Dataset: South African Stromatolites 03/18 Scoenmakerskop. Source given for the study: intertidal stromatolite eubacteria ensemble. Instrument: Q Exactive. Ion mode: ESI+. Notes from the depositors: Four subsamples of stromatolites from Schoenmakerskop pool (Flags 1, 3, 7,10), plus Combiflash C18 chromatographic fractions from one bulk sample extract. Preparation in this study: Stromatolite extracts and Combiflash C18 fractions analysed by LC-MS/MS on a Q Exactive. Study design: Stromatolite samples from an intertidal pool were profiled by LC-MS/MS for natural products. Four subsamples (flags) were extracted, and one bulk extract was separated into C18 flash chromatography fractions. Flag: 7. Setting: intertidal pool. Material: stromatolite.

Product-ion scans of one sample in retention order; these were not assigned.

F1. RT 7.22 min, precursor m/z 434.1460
Peak m/z | RA %
240.016 | 100
434.146 | 88
222.005 | 46
263.032 | 10
360.146 | 9
238.000 | 7
124.952 | 7
332.185 | 6
258.027 | 5
406.152 | 4

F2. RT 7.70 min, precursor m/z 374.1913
Peak m/z | RA %
374.192 | 100
162.050 | 16
356.183 | 12
172.034 | 12
310.730 | 2
182.938 | 2
83.078 | 2

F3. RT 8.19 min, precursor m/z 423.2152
Peak m/z | RA %
372.206 | 100
400.201 | 78
382.190 | 46
354.195 | 26
206.070 | 19
224.081 | 19
260.081 | 13
423.215 | 9
259.122 | 8
390.216 | 8
242.071 | 8
241.111 | 7
395.223 | 5
128.986 | 5

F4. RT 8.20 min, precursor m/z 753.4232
Peak m/z | RA %
388.207 | 100
753.426 | 59
186.050 | 10
176.066 | 9
370.196 | 6

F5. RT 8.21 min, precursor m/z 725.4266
Peak m/z | RA %
372.206 | 100
725.427 | 86
400.201 | 52
382.190 | 35
354.194 | 23
707.416 | 11
260.080 | 10
612.342 | 9
206.070 | 7
390.214 | 6
224.081 | 6
242.069 | 6
259.122 | 4
241.111 | 4

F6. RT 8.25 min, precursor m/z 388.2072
Peak m/z | RA %
388.207 | 100
186.050 | 19
176.066 | 14
370.197 | 11
215.053 | 3
232.261 | 1
214.962 | 1
186.804 | 1

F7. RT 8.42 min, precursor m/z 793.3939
Peak m/z | RA %
793.393 | 100
222.044 | 84
388.180 | 77
434.185 | 63
240.054 | 52
416.177 | 27
206.049 | 20
398.162 | 14
178.054 | 12
259.122 | 8
775.378 | 8
372.184 | 8
232.065 | 7
646.332 | 6

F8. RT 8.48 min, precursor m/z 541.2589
Peak m/z | RA %
541.262 | 100
323.147 | 44
223.094 | 35
341.157 | 29
241.105 | 22
423.199 | 16
441.210 | 16
146.982 | 6
141.052 | 3
123.042 | 3
482.238 | 2

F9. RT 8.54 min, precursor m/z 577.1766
Peak m/z | RA %
534.157 | 100
549.181 | 75
577.176 | 67
546.157 | 17
490.169 | 15
518.161 | 15
545.147 | 14
351.252 | 13
517.156 | 9
506.163 | 7
229.011 | 5
447.734 | 5
110.068 | 5

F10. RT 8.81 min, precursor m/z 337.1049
Peak m/z | RA %
337.105 | 100
319.227 | 14
80.948 | 5
284.790 | 3
323.658 | 3
165.126 | 3
105.950 | 3
146.889 | 2
81.070 | 2
82.012 | 2

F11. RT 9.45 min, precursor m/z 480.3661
Peak m/z | RA %
393.298 | 100
480.367 | 36
377.303 | 31

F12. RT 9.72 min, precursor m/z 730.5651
Peak m/z | RA %
643.492 | 100
730.560 | 54
656.523 | 21
184.074 | 15
389.267 | 9
75.043 | 8
113.058 | 6
367.285 | 4

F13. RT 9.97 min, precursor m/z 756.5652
Peak m/z | RA %
184.074 | 100
669.507 | 49
756.571 | 29
86.097 | 11
682.538 | 8
125.000 | 6

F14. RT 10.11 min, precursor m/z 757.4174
Peak m/z | RA %
184.074 | 100
757.417 | 55
670.511 | 47
185.077 | 15
683.539 | 11
394.331 | 10
86.097 | 10
383.158 | 5
669.505 | 5
125.000 | 4

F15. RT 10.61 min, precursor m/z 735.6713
Peak m/z | RA %
735.668 | 100
380.316 | 45
116.069 | 19
236.149 | 12
394.332 | 7
439.390 | 6
237.153 | 4
475.383 | 3
97.100 | 3
83.084 | 3
265.253 | 3
474.380 | 2
95.084 | 2
144.100 | 2

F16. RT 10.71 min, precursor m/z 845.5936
Peak m/z | RA %
567.297 | 100
845.594 | 88
566.289 | 23
421.239 | 15
494.266 | 10
493.261 | 9
479.244 | 7

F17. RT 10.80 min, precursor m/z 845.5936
Peak m/z | RA %
567.297 | 100
845.594 | 81
566.289 | 21
421.239 | 14
494.268 | 10
493.260 | 7
479.245 | 6

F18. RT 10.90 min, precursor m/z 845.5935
Peak m/z | RA %
567.297 | 100
845.593 | 81
566.289 | 22
421.239 | 14
494.268 | 10
493.259 | 8
479.244 | 6

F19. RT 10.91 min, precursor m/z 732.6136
Peak m/z | RA %
446.384 | 100
732.614 | 97
645.507 | 12
144.102 | 6
162.112 | 5

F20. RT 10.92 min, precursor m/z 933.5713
Peak m/z | RA %
567.261 | 100
655.277 | 39
568.267 | 29
637.267 | 20
933.571 | 16
525.250 | 12
595.251 | 6
623.249 | 6
563.228 | 6
519.240 | 6
605.239 | 5
509.252 | 5
539.227 | 4

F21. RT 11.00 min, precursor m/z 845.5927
Peak m/z | RA %
567.297 | 100
845.593 | 86
566.289 | 22
421.239 | 14
494.267 | 12
493.260 | 9
479.245 | 7

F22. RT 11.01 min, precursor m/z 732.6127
Peak m/z | RA %
732.614 | 100
446.384 | 98
645.506 | 13
144.102 | 6
162.112 | 5

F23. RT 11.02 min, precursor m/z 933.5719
Peak m/z | RA %
637.267 | 100
567.260 | 84
655.278 | 69
933.571 | 25
241.123 | 23
568.270 | 22
605.240 | 20
915.561 | 18
577.246 | 17
550.259 | 15
549.249 | 15
595.257 | 11
519.241 | 10
516.216 | 10

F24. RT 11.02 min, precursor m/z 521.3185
Peak m/z | RA %
111.044 | 100
521.319 | 62
195.000 | 18
251.026 | 12
97.029 | 4

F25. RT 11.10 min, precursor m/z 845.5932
Peak m/z | RA %
567.297 | 100
845.594 | 77
566.289 | 21
421.239 | 13
494.268 | 10
493.260 | 8
479.244 | 6

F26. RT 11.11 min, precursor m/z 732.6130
Peak m/z | RA %
446.384 | 100
732.614 | 97
645.507 | 18
144.102 | 7
162.113 | 5

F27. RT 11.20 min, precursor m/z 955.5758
Peak m/z | RA %
617.262 | 100
895.561 | 18
659.268 | 13
589.265 | 9
544.234 | 8
838.681 | 8
529.239 | 8
759.419 | 7
676.378 | 7
713.020 | 7

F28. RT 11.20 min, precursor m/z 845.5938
Peak m/z | RA %
567.297 | 100
845.594 | 76
566.289 | 21
421.239 | 15
494.268 | 11
493.260 | 8
479.244 | 7

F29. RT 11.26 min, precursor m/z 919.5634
Peak m/z | RA %
553.245 | 100
641.264 | 43
554.252 | 29
495.242 | 12
581.281 | 10
623.249 | 8
608.252 | 8
567.260 | 8
609.241 | 7
887.555 | 7
481.224 | 6
640.289 | 6
525.249 | 6
607.251 | 6

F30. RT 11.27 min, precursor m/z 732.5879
Peak m/z | RA %
645.507 | 100
732.593 | 93
446.384 | 68
658.538 | 22
113.060 | 7
391.282 | 6
85.029 | 5
144.102 | 4
